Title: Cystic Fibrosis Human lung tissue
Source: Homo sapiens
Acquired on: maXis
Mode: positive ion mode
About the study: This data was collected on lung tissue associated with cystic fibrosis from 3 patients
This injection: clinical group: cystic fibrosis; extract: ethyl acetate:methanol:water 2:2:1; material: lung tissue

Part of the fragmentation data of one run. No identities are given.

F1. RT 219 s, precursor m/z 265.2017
126.088  6
159.113  5
164.110  6
198.153  23
206.171  9
207.162  22
215.175  5
235.172  15
244.178  48
253.187  6
265.202  100

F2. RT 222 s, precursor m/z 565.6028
102.054  4
104.052  3
129.102  31
130.087  4
130.104  4
133.084  3
147.113  7
185.092  4
213.085  14
215.138  5
226.118  11
231.149  3
240.133  10
243.132  3
244.127  7
262.137  5
344.127  6
391.198  3
405.212  4
409.204  7
537.305  5
565.603  100

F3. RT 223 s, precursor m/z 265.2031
100.074  1
105.069  1
110.095  1
112.111  1
119.084  1
126.092  1
140.105  2
145.100  2
147.117  1
161.132  1
198.154  16
205.162  1
206.169  6
207.160  7
213.163  1
214.169  3
215.174  2
235.173  12
244.179  44
245.181  3
256.197  3
265.203  100

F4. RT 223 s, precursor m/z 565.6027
102.053  5
104.049  6
129.101  25
130.086  4
147.112  4
185.092  4
213.086  9
226.118  10
227.122  6
240.134  11
243.131  4
244.130  8
247.072  4
258.144  3
262.138  7
344.122  9
355.164  4
391.189  6
409.207  10
410.215  4
415.168  4
565.601  100

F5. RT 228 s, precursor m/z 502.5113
108.042  7
147.077  4
156.009  15
159.092  7
188.082  7
189.079  6
190.094  7
201.106  8
202.108  5
205.097  5
247.106  20
248.105  4
254.057  100
255.058  23
256.051  10

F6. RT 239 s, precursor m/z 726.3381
129.102  45
130.101  5
185.090  5
198.129  7
226.118  15
227.065  6
240.133  14
243.130  5
244.127  15
258.148  5
267.129  7
277.155  6
294.178  10
337.147  5
344.126  10
423.214  5
484.206  8
544.209  13
545.214  7
567.238  5
657.292  5
726.339  100

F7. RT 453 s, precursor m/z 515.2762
109.094  17
146.978  100
184.073  19
257.238  17
313.270  49
459.241  89
460.247  19

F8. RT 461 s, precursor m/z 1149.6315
104.105  24
459.247  31
460.247  11
497.344  5
510.348  5
518.322  100
519.325  29
520.326  11
1013.655  6
1149.640  35

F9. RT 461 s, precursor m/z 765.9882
104.106  19
184.075  7
459.247  55
460.252  12
461.257  5
478.324  3
496.336  8
516.805  4
518.323  100
519.326  27
520.331  5
521.325  4
762.969  5
763.493  5
763.986  5

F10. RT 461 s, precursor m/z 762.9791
104.105  13
105.118  8
184.072  19
313.273  8
459.248  38
460.251  11
461.255  6
518.320  100
519.323  22
759.565  7
759.613  17
760.568  6
762.987  5

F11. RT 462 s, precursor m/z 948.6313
104.107  14
459.246  36
460.253  6
496.337  7
497.347  5
518.319  100
519.323  36
520.328  6

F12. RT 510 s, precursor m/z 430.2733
427.358  5
430.272  100
